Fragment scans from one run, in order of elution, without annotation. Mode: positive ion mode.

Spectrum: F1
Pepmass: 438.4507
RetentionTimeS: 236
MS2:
productMz = 110.069; rel_int = 100
productMz = 231.120; rel_int = 44
productMz = 136.073; rel_int = 40
productMz = 120.078; rel_int = 34
productMz = 239.107; rel_int = 25
productMz = 165.051; rel_int = 24
productMz = 166.058; rel_int = 16
productMz = 176.113; rel_int = 13
productMz = 182.081; rel_int = 12
productMz = 321.161; rel_int = 12

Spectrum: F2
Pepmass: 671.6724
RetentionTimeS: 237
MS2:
productMz = 263.133; rel_int = 100
productMz = 573.781; rel_int = 25
productMz = 664.846; rel_int = 19
productMz = 323.163; rel_int = 18
productMz = 70.064; rel_int = 16
productMz = 264.135; rel_int = 13
productMz = 574.282; rel_int = 12
productMz = 665.350; rel_int = 11
productMz = 212.134; rel_int = 10
productMz = 585.288; rel_int = 9

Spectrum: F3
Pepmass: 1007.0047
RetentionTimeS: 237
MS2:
productMz = 1007.005; rel_int = 100
productMz = 585.290; rel_int = 8
productMz = 323.164; rel_int = 4
productMz = 263.134; rel_int = 4
productMz = 586.293; rel_int = 2
productMz = 1005.443; rel_int = 2
productMz = 875.948; rel_int = 2
productMz = 226.117; rel_int = 2
productMz = 1005.216; rel_int = 1
productMz = 204.085; rel_int = 1

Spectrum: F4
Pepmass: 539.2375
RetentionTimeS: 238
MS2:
productMz = 263.133; rel_int = 100
productMz = 249.117; rel_int = 24
productMz = 264.136; rel_int = 21
productMz = 120.078; rel_int = 20
productMz = 231.108; rel_int = 15
productMz = 70.064; rel_int = 10
productMz = 250.120; rel_int = 6
productMz = 186.087; rel_int = 4
productMz = 136.071; rel_int = 4
productMz = 537.278; rel_int = 4

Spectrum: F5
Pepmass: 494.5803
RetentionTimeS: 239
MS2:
productMz = 225.093; rel_int = 100
productMz = 110.069; rel_int = 59
productMz = 235.114; rel_int = 36
productMz = 372.158; rel_int = 31
productMz = 155.078; rel_int = 26
productMz = 136.073; rel_int = 25
productMz = 424.696; rel_int = 24
productMz = 86.095; rel_int = 22
productMz = 197.099; rel_int = 21
productMz = 208.067; rel_int = 20

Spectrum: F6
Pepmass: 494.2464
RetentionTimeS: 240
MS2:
productMz = 225.093; rel_int = 100
productMz = 110.069; rel_int = 82
productMz = 235.115; rel_int = 38
productMz = 372.158; rel_int = 35
productMz = 86.095; rel_int = 34
productMz = 136.073; rel_int = 31
productMz = 155.078; rel_int = 27
productMz = 197.099; rel_int = 27
productMz = 208.067; rel_int = 24
productMz = 166.057; rel_int = 23

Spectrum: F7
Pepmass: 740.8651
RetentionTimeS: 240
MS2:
productMz = 225.094; rel_int = 100
productMz = 268.159; rel_int = 38
productMz = 740.866; rel_int = 32
productMz = 235.115; rel_int = 27
productMz = 470.286; rel_int = 25
productMz = 155.079; rel_int = 25
productMz = 372.159; rel_int = 23
productMz = 614.278; rel_int = 22
productMz = 501.197; rel_int = 21
productMz = 110.070; rel_int = 21

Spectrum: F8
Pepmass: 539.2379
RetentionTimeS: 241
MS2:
productMz = 263.133; rel_int = 100
productMz = 249.117; rel_int = 37
productMz = 120.078; rel_int = 27
productMz = 264.138; rel_int = 18
productMz = 70.064; rel_int = 15
productMz = 136.073; rel_int = 11
productMz = 204.097; rel_int = 10
productMz = 231.108; rel_int = 9
productMz = 277.110; rel_int = 8
productMz = 286.173; rel_int = 8

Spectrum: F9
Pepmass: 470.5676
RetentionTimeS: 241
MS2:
productMz = 225.093; rel_int = 100
productMz = 110.069; rel_int = 82
productMz = 86.094; rel_int = 54
productMz = 235.114; rel_int = 40
productMz = 372.157; rel_int = 35
productMz = 136.072; rel_int = 34
productMz = 197.100; rel_int = 34
productMz = 208.067; rel_int = 27
productMz = 133.082; rel_int = 26
productMz = 132.099; rel_int = 25

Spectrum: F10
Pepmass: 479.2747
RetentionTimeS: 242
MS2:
productMz = 120.078; rel_int = 100
productMz = 173.125; rel_int = 67
productMz = 279.165; rel_int = 17
productMz = 201.117; rel_int = 16
productMz = 121.082; rel_int = 16
productMz = 86.094; rel_int = 12
productMz = 174.130; rel_int = 10
productMz = 233.157; rel_int = 10
productMz = 110.067; rel_int = 8
productMz = 136.072; rel_int = 8

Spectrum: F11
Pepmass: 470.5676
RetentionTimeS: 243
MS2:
productMz = 225.093; rel_int = 100
productMz = 110.069; rel_int = 73
productMz = 136.073; rel_int = 44
productMz = 86.095; rel_int = 41
productMz = 372.157; rel_int = 36
productMz = 208.067; rel_int = 35
productMz = 132.099; rel_int = 33
productMz = 235.113; rel_int = 28
productMz = 197.100; rel_int = 26
productMz = 152.078; rel_int = 21

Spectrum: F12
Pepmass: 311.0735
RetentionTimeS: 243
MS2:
productMz = 156.073; rel_int = 100
productMz = 156.008; rel_int = 41
productMz = 108.043; rel_int = 32
productMz = 311.074; rel_int = 20
productMz = 245.098; rel_int = 16
productMz = 92.048; rel_int = 15
productMz = 218.018; rel_int = 10
productMz = 154.057; rel_int = 10
productMz = 173.055; rel_int = 8
productMz = 155.065; rel_int = 7

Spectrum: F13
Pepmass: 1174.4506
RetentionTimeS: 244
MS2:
productMz = 548.217; rel_int = 100
productMz = 310.205; rel_int = 55
productMz = 1043.428; rel_int = 50
productMz = 211.139; rel_int = 45
productMz = 1043.933; rel_int = 45
productMz = 808.365; rel_int = 41
productMz = 661.301; rel_int = 40
productMz = 433.193; rel_int = 40
productMz = 888.827; rel_int = 37
productMz = 698.246; rel_int = 37

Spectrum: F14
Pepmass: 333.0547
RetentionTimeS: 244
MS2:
productMz = 333.056; rel_int = 100
productMz = 110.068; rel_int = 17
productMz = 149.058; rel_int = 15
productMz = 105.032; rel_int = 7
productMz = 195.037; rel_int = 6
productMz = 136.073; rel_int = 5

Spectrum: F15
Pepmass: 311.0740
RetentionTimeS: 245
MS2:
productMz = 156.073; rel_int = 100
productMz = 108.042; rel_int = 44
productMz = 156.008; rel_int = 40
productMz = 92.048; rel_int = 21
productMz = 311.074; rel_int = 14
productMz = 154.058; rel_int = 12
productMz = 245.098; rel_int = 11
productMz = 173.055; rel_int = 10
productMz = 218.018; rel_int = 10
productMz = 155.065; rel_int = 8

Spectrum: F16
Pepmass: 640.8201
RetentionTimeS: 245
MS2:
productMz = 263.133; rel_int = 100
productMz = 333.055; rel_int = 23
productMz = 533.297; rel_int = 21
productMz = 323.164; rel_int = 19
productMz = 264.137; rel_int = 17
productMz = 136.072; rel_int = 14
productMz = 226.113; rel_int = 13
productMz = 585.288; rel_int = 12
productMz = 70.065; rel_int = 9
productMz = 434.263; rel_int = 9

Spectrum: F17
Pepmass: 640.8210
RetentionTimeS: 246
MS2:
productMz = 263.134; rel_int = 100
productMz = 264.136; rel_int = 30
productMz = 323.164; rel_int = 30
productMz = 136.072; rel_int = 24
productMz = 533.296; rel_int = 23
productMz = 70.063; rel_int = 16
productMz = 505.300; rel_int = 13
productMz = 585.294; rel_int = 13
productMz = 226.113; rel_int = 13
productMz = 233.124; rel_int = 12

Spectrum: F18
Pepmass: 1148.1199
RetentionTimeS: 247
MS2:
productMz = 548.217; rel_int = 100
productMz = 699.230; rel_int = 69
productMz = 310.206; rel_int = 57
productMz = 455.167; rel_int = 50
productMz = 798.299; rel_int = 46
productMz = 808.363; rel_int = 40
productMz = 211.139; rel_int = 38
productMz = 698.243; rel_int = 38
productMz = 433.195; rel_int = 34
productMz = 245.072; rel_int = 33

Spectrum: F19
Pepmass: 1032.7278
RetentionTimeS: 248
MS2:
productMz = 136.073; rel_int = 100
productMz = 226.113; rel_int = 90
productMz = 389.173; rel_int = 79
productMz = 856.415; rel_int = 74
productMz = 267.128; rel_int = 69
productMz = 355.154; rel_int = 65
productMz = 856.921; rel_int = 62
productMz = 614.277; rel_int = 43
productMz = 758.360; rel_int = 35
productMz = 758.860; rel_int = 34

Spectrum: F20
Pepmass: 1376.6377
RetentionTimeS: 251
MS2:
productMz = 856.420; rel_int = 100
productMz = 856.920; rel_int = 82
productMz = 758.362; rel_int = 50
productMz = 857.419; rel_int = 48
productMz = 758.861; rel_int = 45
productMz = 1221.083; rel_int = 39
productMz = 1220.088; rel_int = 38
productMz = 1220.593; rel_int = 38
productMz = 1376.640; rel_int = 31
productMz = 1033.492; rel_int = 27

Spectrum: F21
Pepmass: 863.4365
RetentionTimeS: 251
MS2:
productMz = 215.135; rel_int = 100
productMz = 129.100; rel_int = 71
productMz = 217.132; rel_int = 68
productMz = 136.073; rel_int = 52
productMz = 86.095; rel_int = 45
productMz = 172.110; rel_int = 44
productMz = 228.131; rel_int = 38
productMz = 166.082; rel_int = 31
productMz = 212.098; rel_int = 28
productMz = 169.130; rel_int = 25

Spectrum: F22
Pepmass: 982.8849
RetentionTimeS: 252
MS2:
productMz = 136.073; rel_int = 100
productMz = 411.144; rel_int = 76
productMz = 248.084; rel_int = 72
productMz = 279.091; rel_int = 37
productMz = 217.130; rel_int = 30
productMz = 245.122; rel_int = 28
productMz = 231.056; rel_int = 27
productMz = 133.059; rel_int = 25
productMz = 277.110; rel_int = 22
productMz = 412.145; rel_int = 22

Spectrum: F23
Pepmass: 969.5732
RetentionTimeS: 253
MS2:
productMz = 684.413; rel_int = 100
productMz = 585.347; rel_int = 80
productMz = 567.337; rel_int = 53
productMz = 685.416; rel_int = 44
productMz = 454.254; rel_int = 34
productMz = 286.170; rel_int = 31
productMz = 666.400; rel_int = 28
productMz = 969.574; rel_int = 27
productMz = 586.347; rel_int = 26
productMz = 385.235; rel_int = 25

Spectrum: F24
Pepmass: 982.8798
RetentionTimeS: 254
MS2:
productMz = 248.083; rel_int = 100
productMz = 136.074; rel_int = 72
productMz = 411.142; rel_int = 69
productMz = 133.057; rel_int = 42
productMz = 279.093; rel_int = 41
productMz = 231.058; rel_int = 35
productMz = 473.226; rel_int = 32
productMz = 249.120; rel_int = 26
productMz = 412.142; rel_int = 25
productMz = 376.181; rel_int = 23

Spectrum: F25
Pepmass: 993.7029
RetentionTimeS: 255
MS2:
productMz = 136.073; rel_int = 100
productMz = 226.113; rel_int = 86
productMz = 267.128; rel_int = 78
productMz = 389.172; rel_int = 77
productMz = 355.153; rel_int = 73
productMz = 614.278; rel_int = 39
productMz = 166.083; rel_int = 31
productMz = 227.097; rel_int = 29
productMz = 233.123; rel_int = 28
productMz = 517.228; rel_int = 26

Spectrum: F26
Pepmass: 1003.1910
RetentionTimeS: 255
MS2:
productMz = 217.132; rel_int = 100
productMz = 129.099; rel_int = 46
productMz = 136.072; rel_int = 37
productMz = 172.112; rel_int = 29
productMz = 245.126; rel_int = 26
productMz = 680.310; rel_int = 23
productMz = 169.130; rel_int = 19
productMz = 233.125; rel_int = 18
productMz = 227.098; rel_int = 18
productMz = 226.113; rel_int = 17

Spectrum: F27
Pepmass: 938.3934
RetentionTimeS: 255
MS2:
productMz = 211.139; rel_int = 100
productMz = 441.297; rel_int = 91
productMz = 183.146; rel_int = 53
productMz = 310.205; rel_int = 53
productMz = 231.165; rel_int = 53
productMz = 442.297; rel_int = 41
productMz = 583.221; rel_int = 32
productMz = 698.243; rel_int = 23
productMz = 454.179; rel_int = 23
productMz = 217.133; rel_int = 21

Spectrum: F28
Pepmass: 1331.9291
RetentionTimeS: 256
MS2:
productMz = 355.152; rel_int = 100
productMz = 267.128; rel_int = 47
productMz = 778.367; rel_int = 47
productMz = 1142.538; rel_int = 45
productMz = 778.868; rel_int = 43
productMz = 389.175; rel_int = 42
productMz = 1074.461; rel_int = 40
productMz = 728.342; rel_int = 35
productMz = 1143.039; rel_int = 33
productMz = 227.098; rel_int = 33

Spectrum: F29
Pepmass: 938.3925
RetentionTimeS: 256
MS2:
productMz = 441.298; rel_int = 100
productMz = 211.139; rel_int = 80
productMz = 129.099; rel_int = 54
productMz = 183.145; rel_int = 44
productMz = 231.167; rel_int = 42
productMz = 310.203; rel_int = 42
productMz = 217.132; rel_int = 34
productMz = 442.299; rel_int = 31
productMz = 136.074; rel_int = 28
productMz = 172.110; rel_int = 23

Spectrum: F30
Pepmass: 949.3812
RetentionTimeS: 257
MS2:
productMz = 441.295; rel_int = 100
productMz = 211.139; rel_int = 53
productMz = 310.206; rel_int = 49
productMz = 231.165; rel_int = 40
productMz = 183.145; rel_int = 28
productMz = 442.299; rel_int = 27
productMz = 455.166; rel_int = 14
productMz = 699.227; rel_int = 13
productMz = 798.299; rel_int = 13
productMz = 463.277; rel_int = 12

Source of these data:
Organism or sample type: Homo sapiens
Instrument: maXis
Study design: Saliva from ten healthy volunteers was collected at nine time points over a day, with some time points taken before and after tooth brushing. The study profiles saliva metabolite variation over time and with brushing.
Material: saliva
Time: time point 3
Extract: methanol
Title: SEED - Saliva Metabolomics
